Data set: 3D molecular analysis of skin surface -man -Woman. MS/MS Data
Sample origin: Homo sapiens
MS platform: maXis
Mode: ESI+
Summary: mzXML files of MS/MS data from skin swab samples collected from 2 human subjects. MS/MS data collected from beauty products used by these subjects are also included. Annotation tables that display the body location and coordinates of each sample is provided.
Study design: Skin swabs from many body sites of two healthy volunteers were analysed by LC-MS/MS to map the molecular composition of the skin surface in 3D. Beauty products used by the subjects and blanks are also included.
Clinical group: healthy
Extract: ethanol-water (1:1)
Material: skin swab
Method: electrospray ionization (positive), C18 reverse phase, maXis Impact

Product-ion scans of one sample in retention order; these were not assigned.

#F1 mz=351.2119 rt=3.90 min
351.212, 1000
349.257, 51
349.200, 131
349.156, 160
349.101, 70
335.193, 48
334.137, 66
333.204, 55
333.166, 50
324.949, 47
324.063, 61
307.205, 58
305.189, 54
295.147, 51
293.136, 55
286.988, 59
279.009, 68
273.301, 68
271.110, 61
237.771, 56
237.126, 55
235.103, 73
221.786, 72
221.116, 51
209.085, 63
189.107, 63
175.095, 77
167.038, 77
167.013, 61
161.061, 62
153.092, 80
151.108, 52
150.097, 63
141.021, 50
137.057, 54
119.083, 68

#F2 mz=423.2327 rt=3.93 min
423.236, 832
421.676, 395
421.321, 588
421.250, 1000
421.222, 622
421.185, 639
407.236, 319
405.161, 378
403.285, 353
400.110, 471
393.205, 370
392.778, 353
387.989, 328
385.284, 378
376.193, 286
337.178, 311
336.192, 395
327.124, 370
325.157, 286
280.161, 286
275.173, 529
267.127, 378
267.078, 328
263.173, 361
249.152, 319
245.069, 344
239.068, 378
233.113, 361
223.121, 294
223.083, 445
207.139, 370
197.139, 294
192.069, 353
181.049, 311
148.090, 378
140.047, 353

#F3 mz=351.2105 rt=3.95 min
351.214, 1000
349.354, 37
349.186, 241
349.169, 303
345.174, 122
335.212, 133
333.163, 51
332.121, 75
331.208, 119
331.179, 88
319.152, 170
299.169, 126
295.716, 41
293.178, 99
293.135, 136
291.956, 133
286.109, 44
285.285, 116
279.182, 122
270.822, 167
258.173, 153
246.151, 177
235.100, 201
233.147, 129
228.093, 116
219.076, 129
205.130, 58
195.099, 177
183.026, 163
181.049, 184
145.099, 119
143.817, 31

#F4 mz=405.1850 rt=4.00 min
403.242, 1000
403.214, 478
395.240, 367
389.218, 360
387.256, 309
386.234, 338
382.208, 331
380.187, 338
367.740, 353
357.101, 353
331.106, 345
329.155, 316
313.802, 463
295.134, 412
289.130, 485
273.097, 537
259.165, 375
253.243, 323
247.108, 367
239.098, 316
223.137, 345
223.092, 514
217.139, 353
209.045, 323
205.129, 294
197.049, 367
165.056, 360
157.012, 375
156.108, 390
151.091, 301
148.929, 309
147.120, 367
140.007, 338
130.018, 316
124.078, 345
117.052, 419

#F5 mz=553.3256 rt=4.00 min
553.329, 741
551.320, 733
551.285, 1000
550.292, 274
547.617, 304
537.936, 333
533.251, 333
530.511, 304
507.258, 281
501.301, 407
496.153, 341
453.687, 519
453.353, 296
433.243, 326
421.190, 348
392.171, 319
378.222, 296
376.212, 267
365.226, 281
365.143, 341
353.657, 422
352.180, 333
333.672, 274
327.120, 319
304.070, 311
283.140, 333
267.166, 296
265.091, 467
261.034, 333
252.145, 393
241.217, 274
224.128, 311
220.064, 363
215.176, 341
180.103, 311
132.985, 289

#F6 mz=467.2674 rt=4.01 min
467.266, 1000
465.234, 794
464.262, 244
461.941, 356
453.272, 294
453.232, 238
451.266, 250
451.198, 275
447.255, 244
446.215, 288
432.448, 269
426.328, 294
415.252, 387
414.177, 306
400.126, 231
398.257, 344
382.189, 300
381.216, 250
379.197, 244
365.191, 231
352.774, 306
333.170, 238
332.179, 262
309.106, 337
293.175, 288
286.223, 269
282.351, 319
279.162, 262
263.128, 231
252.136, 231
241.084, 375
206.117, 238
199.122, 281
161.086, 256
160.985, 238
146.096, 300

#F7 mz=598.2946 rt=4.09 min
598.291, 1000
596.329, 185
559.268, 161
535.073, 181
492.472, 242
485.172, 177
473.810, 169
468.695, 196
468.259, 215
460.261, 235
405.226, 165
398.178, 181
397.146, 165
394.042, 258
393.126, 158
372.120, 181
345.064, 158
316.258, 177
303.086, 238
293.182, 200
291.151, 161
282.087, 173
274.167, 169
266.091, 181
259.089, 208
241.007, 227
211.988, 173
207.119, 165
199.061, 169
185.081, 208
184.074, 465
145.039, 165
129.053, 185
125.002, 161
107.050, 192
98.983, 177

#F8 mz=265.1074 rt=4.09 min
265.108, 324
263.132, 282
262.818, 275
245.038, 324
241.097, 246
224.134, 289
217.087, 211
209.108, 239
206.095, 260
205.130, 253
205.087, 1000
204.213, 106
201.164, 352
191.102, 324
187.112, 239
179.055, 282
175.153, 204
175.069, 296
173.064, 366
168.144, 239
162.169, 176
157.062, 338
157.025, 317
156.056, 197
153.053, 317
151.073, 289
147.045, 324
145.006, 106
125.095, 120
123.082, 373
120.982, 260
115.050, 197
84.027, 70

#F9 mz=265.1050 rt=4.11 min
263.120, 443
249.155, 443
245.103, 423
235.087, 381
234.117, 608
207.099, 268
206.085, 464
205.132, 845
205.090, 1000
201.045, 309
190.066, 381
173.983, 412
173.066, 505
160.047, 289
159.863, 330
156.066, 371
149.075, 268
145.064, 474
144.061, 289
132.137, 474
130.043, 309
128.055, 485
121.976, 299
117.067, 557
115.054, 495

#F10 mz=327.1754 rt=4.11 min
327.177, 1000
325.180, 61
310.206, 40
307.111, 73
303.814, 56
295.131, 21
292.014, 65
286.284, 140
286.092, 28
285.276, 180
270.079, 31
268.290, 61
267.261, 61
266.224, 44
239.068, 65
223.901, 77
223.131, 58
218.117, 52
209.120, 82
197.083, 89
192.113, 72
187.104, 66
181.098, 66
176.118, 59
159.117, 77
155.110, 73
123.087, 94
117.067, 80
92.899, 58

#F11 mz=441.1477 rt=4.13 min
441.151, 1000
439.355, 295
439.225, 339
439.185, 330
438.954, 339
438.242, 241
431.696, 232
425.137, 205
423.153, 286
414.174, 518
411.121, 375
409.098, 482
407.251, 322
405.182, 295
403.229, 420
387.178, 223
386.238, 241
368.050, 286
367.107, 259
364.063, 420
361.239, 339
335.186, 277
331.066, 554
324.053, 214
303.203, 286
302.068, 509
291.953, 339
267.023, 330
259.749, 268
233.110, 348
217.083, 303
194.038, 330
165.041, 295
153.082, 259
147.884, 312
98.983, 312

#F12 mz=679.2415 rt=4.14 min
679.245, 1000
677.232, 213
676.642, 265
676.357, 199
665.213, 213
660.688, 185
636.535, 289
632.664, 232
570.150, 318
545.914, 318
490.270, 208
469.138, 213
463.139, 265
425.125, 204
397.201, 218
384.230, 185
369.227, 251
366.132, 185
365.219, 175
365.180, 190
364.173, 204
363.197, 190
363.099, 204
352.195, 208
349.161, 208
341.141, 228
335.106, 242
331.157, 218
327.183, 450
325.193, 251
303.345, 270
277.081, 213
245.072, 208
131.053, 232
129.107, 223
85.066, 213

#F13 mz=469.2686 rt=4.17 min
469.271, 1000
467.267, 802
467.200, 389
467.140, 374
467.028, 313
466.262, 496
462.258, 351
450.218, 435
449.247, 527
407.164, 313
401.297, 336
381.221, 351
348.173, 397
346.118, 359
323.871, 427
307.188, 366
307.150, 313
280.135, 344
279.153, 313
265.072, 366
259.134, 313
254.141, 351
243.091, 328
228.057, 305
221.129, 351
199.125, 473
199.058, 305
198.789, 336
177.102, 305
173.917, 351
146.094, 519
111.044, 389
105.971, 313
104.992, 305
102.070, 359
99.046, 328

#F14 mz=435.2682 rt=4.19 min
433.749, 680
433.269, 700
427.673, 600
421.031, 860
419.236, 680
417.245, 620
417.152, 680
416.234, 580
416.173, 700
415.256, 680
412.785, 1000
403.221, 880
401.313, 700
397.820, 720
391.261, 1000
365.245, 720
361.163, 660
343.225, 620
333.174, 660
319.007, 860
315.091, 800
311.220, 760
307.164, 980
286.119, 780
279.788, 760
263.093, 680
251.167, 580
249.108, 660
238.062, 560
235.096, 800
227.138, 680
205.130, 640
203.074, 880
193.116, 800
192.086, 580
191.028, 980

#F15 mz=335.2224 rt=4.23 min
335.224, 1000
333.204, 365
333.159, 375
319.170, 250
317.171, 452
312.091, 298
309.169, 365
303.179, 298
301.825, 500
301.055, 461
291.116, 394
279.029, 375
275.117, 490
268.107, 577
238.754, 58
223.137, 452
223.092, 365
218.946, 221
207.144, 192
196.123, 308
195.104, 529
193.047, 461
191.094, 365
171.094, 269
170.789, 58
170.020, 529
169.051, 202
166.941, 115
161.137, 327
161.099, 365
104.857, 327

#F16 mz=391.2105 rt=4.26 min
389.252, 425
389.190, 1000
376.243, 616
376.209, 644
375.198, 411
372.220, 589
371.207, 726
365.161, 397
360.150, 452
352.120, 589
346.203, 808
345.189, 397
331.190, 301
322.285, 384
306.149, 808
297.090, 781
292.163, 301
279.157, 630
270.256, 726
261.143, 616
252.164, 219
239.163, 562
237.111, 534
231.091, 329
218.085, 863
217.081, 521
209.077, 425
206.132, 507
189.041, 671
169.033, 164
167.034, 466
153.092, 616
149.019, 493
145.099, 315
110.069, 548

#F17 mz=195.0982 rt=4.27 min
195.100, 1000
193.160, 183
193.119, 72
193.081, 183
191.036, 187
188.033, 187
179.124, 76
177.116, 139
139.074, 84
136.051, 195
135.059, 195
134.011, 24
133.102, 139
121.033, 207

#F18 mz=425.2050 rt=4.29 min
423.256, 1000
423.250, 472
423.196, 459
423.168, 611
411.154, 584
409.227, 681
391.253, 403
389.202, 445
361.239, 445
343.232, 445
313.704, 500
311.188, 459
311.090, 695
309.194, 472
307.157, 431
305.760, 611
305.186, 403
300.148, 542
299.031, 486
285.036, 514
279.196, 528
275.134, 639
265.124, 472
257.173, 611
237.115, 431
236.040, 445
235.130, 639
229.108, 584
225.112, 472
209.074, 486
195.778, 472
126.838, 584
123.115, 417
123.045, 403
115.054, 528
109.067, 653

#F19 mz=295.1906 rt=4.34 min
293.200, 277
293.168, 539
279.698, 161
279.236, 338
277.181, 554
275.210, 408
251.167, 277
249.174, 254
243.070, 146
239.237, 146
235.078, 138
234.066, 477
209.195, 131
209.120, 1000
179.108, 131
178.137, 377
173.060, 277
165.064, 231
159.130, 185
153.023, 292
148.968, 254
135.084, 315
131.003, 285
128.058, 285
123.115, 254
80.020, 454

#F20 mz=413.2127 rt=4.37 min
413.209, 1000
411.267, 204
411.177, 245
403.413, 114
397.229, 94
397.145, 171
396.150, 192
379.264, 155
379.226, 176
376.178, 94
375.240, 147
375.204, 143
368.137, 155
359.207, 151
359.170, 220
323.183, 86
315.112, 135
296.188, 139
288.961, 212
282.100, 78
268.097, 102
262.128, 131
251.159, 110
249.155, 131
231.070, 106
229.074, 167
221.119, 176
184.083, 204
183.144, 151
172.105, 196
159.069, 98
147.125, 159
119.085, 171

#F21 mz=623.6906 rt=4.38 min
623.698, 1000
621.406, 775
621.311, 573
621.237, 449
621.068, 506
571.362, 528
559.013, 528
543.670, 562
529.329, 506
511.139, 494
481.203, 461
441.656, 753
419.085, 461
417.165, 483
397.233, 483
338.173, 708
301.107, 472
291.130, 449
285.076, 596
279.825, 472
271.068, 618
265.163, 742
263.138, 461
261.104, 483
251.132, 449
250.070, 584
239.094, 461
209.076, 551
193.091, 854
191.075, 528
188.913, 438
185.075, 551
184.072, 483
177.049, 461
134.091, 607
76.097, 663

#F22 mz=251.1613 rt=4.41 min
251.162, 1000
249.150, 110
245.206, 30
242.065, 41
241.109, 50
234.157, 33
233.154, 34
232.807, 33
231.142, 28
220.064, 24
205.170, 38
201.819, 31
198.915, 26
197.100, 44
196.251, 41
195.074, 52
194.060, 40
190.085, 51
184.989, 37
179.065, 27
179.033, 46
174.014, 38
151.057, 46
141.092, 41
139.078, 43
131.087, 39
127.073, 30
123.115, 56
122.958, 42
107.086, 35
104.896, 45
99.985, 39

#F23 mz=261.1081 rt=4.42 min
261.109, 1000
245.075, 89
233.113, 71
221.161, 60
221.117, 30
218.102, 94
210.143, 64
209.151, 76
199.831, 50
196.090, 76
192.065, 85
167.203, 104
141.125, 57
115.065, 87
113.128, 115
77.883, 55

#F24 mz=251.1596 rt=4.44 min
251.161, 1000
249.237, 47
249.149, 242
249.108, 255
243.088, 90
233.083, 127
231.103, 65
229.105, 180
202.921, 102
194.080, 143
169.214, 127
157.010, 127
139.875, 106
137.137, 118
110.975, 99
109.098, 50
95.083, 143

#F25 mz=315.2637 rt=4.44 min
315.260, 145
313.203, 183
313.126, 154
310.722, 195
285.070, 129
281.232, 162
281.195, 108
258.148, 149
257.106, 133
213.199, 166
212.200, 1000
209.146, 149
207.113, 232
193.160, 120
183.134, 174
155.140, 191
149.024, 203
147.928, 203
91.057, 174

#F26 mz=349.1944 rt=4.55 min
349.197, 1000
347.675, 41
347.292, 33
347.188, 110
339.826, 61
315.187, 128
312.228, 38
311.244, 117
278.993, 102
270.059, 33
257.093, 94
249.281, 102
246.132, 107
242.211, 89
240.063, 89
215.070, 84
213.113, 105
205.130, 94
203.153, 130
196.996, 79
193.119, 89
192.094, 61
175.082, 56
171.023, 117
170.033, 143
163.146, 38
163.093, 15
140.004, 112
132.082, 128
106.078, 151
105.891, 84
105.067, 133

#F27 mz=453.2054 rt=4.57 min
451.267, 1000
451.169, 154
450.235, 173
441.188, 119
437.217, 142
436.190, 173
435.152, 219
413.255, 123
400.249, 119
393.229, 135
391.971, 196
379.176, 212
376.699, 173
374.200, 150
373.131, 196
371.165, 192
363.205, 127
349.187, 119
340.068, 169
336.145, 135
335.186, 135
318.207, 123
315.119, 154
309.169, 196
295.008, 173
261.114, 196
246.105, 142
243.057, 185
232.877, 165
227.067, 169
226.051, 142
223.095, 131
220.845, 150
205.076, 135
175.116, 150
97.059, 169

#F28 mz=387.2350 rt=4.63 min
387.236, 1000
385.371, 90
385.252, 340
385.203, 222
372.212, 160
371.192, 250
371.138, 299
369.250, 201
368.256, 319
367.245, 188
357.139, 243
354.661, 340
343.192, 257
338.247, 111
335.099, 285
323.126, 201
301.276, 167
297.121, 403
283.218, 194
261.153, 222
261.114, 201
259.159, 208
249.070, 292
229.141, 271
227.115, 62
224.003, 243
209.045, 333
207.056, 319
192.083, 292
179.076, 257
171.102, 271
163.121, 340
149.097, 174
125.095, 319
109.106, 271
103.009, 312

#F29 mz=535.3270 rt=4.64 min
535.320, 1000
533.363, 182
533.306, 602
518.664, 203
517.337, 220
510.478, 169
507.179, 182
507.111, 169
497.348, 169
479.058, 254
453.879, 169
443.210, 208
421.264, 174
401.812, 178
387.362, 165
369.885, 191
365.245, 161
349.213, 191
334.192, 165
315.183, 161
297.244, 191
293.168, 169
283.168, 195
282.759, 186
267.189, 161
266.269, 182
261.114, 551
259.086, 178
236.150, 275
228.139, 233
221.084, 250
201.164, 203
199.126, 225
181.085, 220
177.053, 233
143.872, 191

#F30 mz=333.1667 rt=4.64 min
331.189, 1000
331.150, 348
331.123, 697
322.722, 157
315.130, 517
313.139, 584
303.134, 449
299.996, 539
299.204, 315
283.939, 360
276.244, 427
275.038, 517
269.158, 449
269.073, 416
266.127, 405
233.144, 472
231.221, 236
227.070, 382
189.039, 731
176.975, 528
168.067, 573
167.072, 461
162.091, 517
145.039, 135
138.012, 472
122.044, 629
105.035, 584
97.920, 461
95.089, 539
91.046, 146
78.075, 517

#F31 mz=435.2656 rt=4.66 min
433.256, 649
433.217, 1000
418.283, 360
417.265, 535
415.256, 298
402.199, 298
399.159, 325
391.364, 316
387.159, 386
377.233, 360
363.061, 395
334.167, 307
329.212, 412
321.161, 360
314.215, 298
297.121, 421
295.186, 325
291.185, 307
261.111, 763
245.128, 369
243.116, 325
235.130, 439
233.068, 351
226.078, 316
209.086, 377
175.114, 351
167.063, 395
159.130, 333
153.089, 474
137.933, 307
133.061, 342
125.058, 351

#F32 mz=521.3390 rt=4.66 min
521.344, 1000
519.299, 951
518.315, 333
510.006, 415
505.338, 276
503.323, 309
502.318, 366
501.297, 350
489.478, 366
488.369, 439
483.158, 293
479.172, 333
450.079, 480
434.148, 285
425.138, 317
403.138, 293
394.133, 463
375.171, 406
365.184, 293
354.193, 390
349.158, 293
337.186, 317
329.204, 285
321.158, 374
304.144, 406
302.151, 285
292.106, 309
277.095, 301
275.134, 309
273.091, 382
271.137, 301
267.141, 325
220.150, 358
210.088, 480
167.108, 455
151.094, 358

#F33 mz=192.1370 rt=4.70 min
192.139, 1000
190.116, 95
184.029, 57
176.021, 95
175.150, 71
172.134, 82
172.035, 90
170.956, 84
161.056, 69
153.950, 92
152.836, 55
146.876, 44
135.047, 78
133.093, 36
131.003, 101
123.963, 63
120.045, 67
119.055, 221
112.993, 78
108.894, 86
105.045, 86
98.951, 29
91.051, 183
83.976, 74

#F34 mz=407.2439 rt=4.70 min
407.238, 1000
405.723, 105
405.225, 171
401.740, 88
391.273, 210
390.184, 160
389.264, 182
387.217, 243
367.073, 149
361.251, 166
359.234, 144
343.133, 149
337.164, 177
325.186, 182
314.042, 215
311.389, 188
297.165, 127
293.206, 171
293.182, 260
251.142, 227
251.082, 260
249.070, 271
247.133, 210
245.072, 160
241.023, 149
209.155, 177
209.016, 254
204.037, 337
192.039, 160
167.083, 221
166.058, 155
159.032, 177
139.074, 221
133.086, 249
114.858, 204
97.857, 298

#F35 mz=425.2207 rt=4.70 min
425.216, 1000
423.234, 218
422.286, 145
410.266, 166
409.339, 176
409.247, 181
408.177, 145
407.240, 202
407.208, 187
405.218, 181
389.219, 192
387.241, 181
379.137, 155
375.264, 192
373.273, 212
365.173, 285
363.209, 218
347.174, 187
301.207, 187
299.179, 155
296.134, 166
291.188, 166
277.072, 171
245.902, 285
222.020, 161
217.131, 295
215.763, 166
213.053, 212
212.078, 197
209.116, 311
209.022, 145
199.142, 187
192.033, 306
190.031, 249
169.069, 212
142.097, 150

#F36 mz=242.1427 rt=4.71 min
242.146, 904
240.140, 808
227.163, 577
227.133, 789
224.211, 961
224.128, 596
223.152, 654
223.131, 711
220.064, 1000
219.076, 462
202.032, 616
187.120, 673
165.968, 616
163.073, 635
107.087, 692
105.031, 904
100.947, 1000

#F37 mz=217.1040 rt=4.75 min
217.102, 1000
215.103, 267
200.916, 273
200.133, 321
199.131, 200
197.159, 273
183.101, 291
153.094, 279
127.105, 236
109.100, 218
107.084, 230
95.943, 188

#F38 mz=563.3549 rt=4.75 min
563.349, 1000
561.345, 744
561.245, 442
547.310, 604
543.299, 442
529.265, 453
525.248, 465
523.183, 477
512.278, 477
505.270, 453
477.256, 465
462.895, 721
458.112, 442
433.244, 477
393.256, 512
392.124, 488
378.072, 768
375.182, 570
366.193, 477
366.155, 512
338.118, 535
333.112, 453
327.066, 465
324.143, 488
307.164, 604
297.172, 453
280.184, 453
268.114, 558
266.107, 500
247.061, 477
219.141, 628
211.090, 477
202.995, 453
179.102, 442
149.058, 500
127.071, 453

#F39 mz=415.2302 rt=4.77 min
415.230, 1000
413.186, 169
399.243, 228
398.213, 186
397.221, 304
381.229, 169
343.199, 181
341.130, 186
335.051, 181
324.139, 186
281.198, 186
253.152, 211
237.869, 177
227.133, 279
227.122, 169
227.114, 181
227.096, 245
211.180, 194
204.142, 181
203.131, 181
202.054, 198
200.111, 181
190.055, 198
187.104, 211
181.045, 169
173.820, 245
171.096, 177
160.925, 190
147.077, 211
146.852, 194
131.048, 169
127.082, 249
125.093, 224
117.989, 186
112.083, 198
97.103, 207

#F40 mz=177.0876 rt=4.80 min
177.090, 1000
175.106, 201
171.860, 299
156.071, 312
137.172, 110
109.031, 305
